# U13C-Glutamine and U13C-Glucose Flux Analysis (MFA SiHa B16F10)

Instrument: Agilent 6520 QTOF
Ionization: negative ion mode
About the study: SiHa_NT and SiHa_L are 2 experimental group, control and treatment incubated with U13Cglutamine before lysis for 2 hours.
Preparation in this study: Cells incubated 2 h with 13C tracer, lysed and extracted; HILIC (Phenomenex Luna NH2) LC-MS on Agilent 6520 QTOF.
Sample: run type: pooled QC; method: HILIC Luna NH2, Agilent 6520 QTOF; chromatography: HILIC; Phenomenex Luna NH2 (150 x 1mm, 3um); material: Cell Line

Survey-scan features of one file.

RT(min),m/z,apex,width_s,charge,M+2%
4.54,568.493,1.2e3,14,-,-
4.54,205.158,1.2e3,68,-,-
4.56,294.172,1.8e3,15,-,-
4.58,299.123,1.8e3,6,-,-
4.58,357.160,1.4e3,19,-,-
4.59,213.084,1.4e3,56,-,-
4.61,198.075,3.2e3,48,-,-
4.61,235.181,1.5e3,28,-,-
4.61,390.185,1.3e3,10,-,-
4.63,599.232,3.5e3,83,-,-
4.63,470.228,3.0e3,56,-,-
4.63,848.596,1.7e3,6,-,-
4.63,225.078,1.6e3,24,-,-
4.63,388.182,1.5e3,31,-,-
4.63,483.256,1.3e3,7,-,-
4.64,270.155,1.5e3,10,-,-
4.64,174.956,1.3e3,27,-,-
4.66,839.546,3.1e3,54,-,-
4.66,212.081,2.5e3,11,-,-
4.68,267.159,1.6e3,8,-,-
4.69,273.105,1.4e3,35,-,-
4.71,271.226,2.8e3,43,1,-
4.71,235.177,1.4e3,6,-,-
4.71,270.161,1.4e3,9,-,-
4.73,376.179,1.6e3,7,-,-
4.74,253.215,1.5e3,19,-,-
4.78,283.121,2.8e3,7,-,-
4.78,343.157,1.9e3,11,-,-
4.78,283.182,1.6e3,9,-,-
4.78,346.141,1.4e3,5,-,-
4.79,209.092,2.5e3,40,-,-
4.79,235.180,1.8e3,30,-,-
4.79,357.167,1.2e3,5,-,-
4.81,479.176,1.5e3,35,-,-
4.83,329.147,1.8e3,16,-,-
4.83,138.020,1.2e3,23,-,-
4.84,318.119,2.5e3,28,-,-
4.86,847.610,4.2e3,27,1,-
4.86,594.510,1.6e3,20,-,-
4.88,253.124,4.3e3,27,-,-
4.88,793.555,2.2e3,40,-,-
4.88,875.596,1.3e3,6,-,-
4.89,840.561,2.5e3,58,1,-
4.89,275.108,1.5e3,29,-,-
4.91,212.076,2.0e3,34,-,-
4.91,600.235,1.9e3,50,1,-
4.91,125.023,1.5e3,44,-,-
4.91,243.073,1.4e3,16,-,-
4.93,843.570,1.4e3,23,-,-
4.96,819.571,2.0e3,42,-,-
4.98,346.143,2.8e3,44,-,-
4.98,850.583,1.5e3,21,-,-
4.98,739.511,1.4e3,37,-,-
4.99,873.613,3.6e3,24,1,-
4.99,187.133,2.4e3,23,-,-
4.99,842.561,1.8e3,54,-,-
4.99,225.075,1.5e3,5,-,-
5.01,283.115,3.2e3,34,-,-
5.01,818.566,2.9e3,50,-,-
5.01,895.611,2.2e3,37,1,-
5.01,821.564,1.4e3,41,-,-
5.01,343.161,1.3e3,6,-,-
5.01,880.022,1.2e3,76,-,-
5.03,688.491,2.9e3,38,-,-
5.03,93.035,2.3e3,59,-,-
5.03,299.089,1.7e3,6,-,-
5.03,331.268,1.2e3,18,-,-
5.04,738.509,2.6e3,36,-,-
5.04,875.580,2.0e3,43,-,-
5.04,349.151,1.9e3,31,-,-
5.04,337.184,1.8e3,16,-,-
5.04,921.633,1.6e3,32,-,-
5.04,103.055,1.4e3,41,-,-
5.06,369.213,3.4e3,22,-,-
5.06,227.130,2.5e3,33,-,-
5.06,850.573,1.5e3,26,1,90
5.06,265.152,1.5e3,37,-,-
5.08,817.578,4.1e3,42,-,-
5.08,871.586,1.3e3,34,-,-
5.08,152.043,1.3e3,68,-,-
5.09,338.037,3.9e3,46,-,-
5.09,311.143,1.6e3,11,-,-
5.09,442.169,1.2e3,7,-,-
5.11,150.045,2.2e3,5,-,-
5.11,716.516,1.5e3,51,-,-
5.13,518.228,2.9e3,48,-,-
5.13,167.070,1.8e3,9,-,-
5.13,329.127,1.8e3,6,-,-
5.13,287.106,1.6e3,32,-,-
5.13,429.172,1.4e3,6,-,-
5.13,689.495,1.2e3,29,-,-
5.14,913.578,2.7e3,75,-,-
5.14,849.562,2.1e3,33,-,-
5.14,159.117,1.3e3,5,-,-
5.16,870.588,1.3e3,48,-,-
5.18,377.150,1.9e3,27,-,-
5.18,120.038,1.3e3,31,-,-
5.18,876.590,1.2e3,22,-,-
5.19,239.023,2.1e3,9,-,-
5.19,194.052,1.3e3,84,-,-
